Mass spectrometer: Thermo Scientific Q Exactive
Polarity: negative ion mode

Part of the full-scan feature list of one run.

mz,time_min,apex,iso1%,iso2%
271.119,10.00,2.7e5,-,-
217.108,10.00,1.3e6,11,-
196.062,10.00,1.2e6,-,-
259.082,10.00,7.2e5,14,-
229.072,10.00,6.9e5,12,-
227.056,10.00,6.2e5,-,-
219.088,10.00,5.4e5,10,-
229.108,10.00,5.2e5,-,-
245.103,10.00,5.0e5,-,-
153.019,10.00,4.5e5,-,-
257.067,10.00,4.5e5,-,-
185.082,10.00,3.8e5,-,-
257.103,10.00,3.8e5,-,-
287.114,10.00,3.7e5,-,-
231.099,10.00,3.4e5,-,-
197.009,10.00,3.1e5,-,-
181.014,10.00,2.9e5,-,-
243.124,10.00,2.9e5,-,-
289.093,10.00,2.6e5,-,-
202.044,10.00,2.6e5,-,-
241.072,10.00,2.6e5,-,-
261.098,10.00,2.5e5,-,-
227.093,10.00,2.3e5,-,-
155.071,10.00,2.2e5,-,-
230.104,10.00,2.2e5,-,-
159.030,10.01,1.8e6,8,-
187.025,10.01,1.7e6,-,-
203.056,10.01,1.2e6,10,-
105.019,10.01,4.5e5,-,-
143.035,10.01,3.4e5,-,-
247.082,10.01,3.1e5,-,-
196.073,10.01,2.6e5,-,-
171.066,10.01,1.8e6,9,-
187.098,10.01,1.6e6,-,-
265.083,10.01,1.6e6,13,4
231.088,10.01,1.4e6,10,-
216.099,10.01,1.3e6,11,-
127.077,10.01,1.3e6,8,-
201.077,10.01,1.2e6,11,-
189.077,10.01,9.5e5,-,-
213.077,10.01,7.9e5,9,-
304.061,10.01,7.9e5,-,-
127.040,10.01,5.4e5,-,-
245.067,10.01,4.6e5,-,-
275.078,10.01,4.4e5,-,-
187.072,10.01,4.1e5,-,-
108.029,10.01,3.8e5,-,-
247.119,10.01,3.7e5,-,-
290.071,10.01,3.5e5,21,-
271.083,10.01,3.3e5,-,-
203.093,10.01,3.0e5,-,-
279.095,10.01,3.0e5,-,-
125.024,10.01,2.7e5,-,-
196.025,10.01,2.6e5,-,-
219.051,10.01,2.6e5,-,-
317.088,10.01,2.3e5,-,-
217.072,10.02,1.5e6,11,-
215.056,10.02,1.1e6,-,-
215.093,10.02,9.7e5,-,-
243.051,10.02,6.5e5,11,-
254.982,10.02,5.6e5,-,-
199.061,10.02,5.2e5,-,-
99.045,10.02,5.1e5,-,-
303.109,10.02,4.5e5,-,-
233.103,10.02,3.2e5,-,-
200.020,10.02,2.9e5,-,-
320.056,10.02,2.9e5,-,-
247.032,10.02,2.8e5,-,-
169.087,10.02,2.6e5,-,-
180.145,10.03,3.2e5,-,-
100.986,10.03,2.9e5,-,-
139.043,10.03,2.5e5,-,-
152.986,10.03,1.0e6,-,-
228.088,10.03,4.3e5,-,-
72.993,10.03,3.9e5,-,-
235.082,10.03,3.1e5,-,-
165.040,10.04,1.8e6,-,-
224.024,10.04,1.8e6,6,5
273.098,10.04,1.3e6,15,-
179.989,10.04,4.0e5,-,-
217.035,10.04,1.0e6,-,-
362.103,10.04,8.4e5,14,-
231.051,10.04,5.1e5,-,-
147.021,10.05,5.0e5,-,-
130.040,10.06,4.3e5,-,-
115.077,10.06,9.1e5,8,-
297.146,10.06,4.9e5,-,-
177.096,10.06,2.7e5,-,-
205.072,10.07,4.8e5,-,-
130.134,10.08,4.2e5,-,-
233.067,10.08,3.0e5,-,-
157.051,10.08,9.1e5,-,-
103.031,10.09,7.2e5,-,-
106.041,10.09,4.4e5,-,-
220.029,10.09,3.9e5,17,19
101.061,10.10,4.1e5,-,-
94.030,10.10,3.0e5,-,-
130.135,10.11,4.2e5,-,-
229.992,10.13,8.4e5,11,16
179.038,10.13,6.6e5,-,-
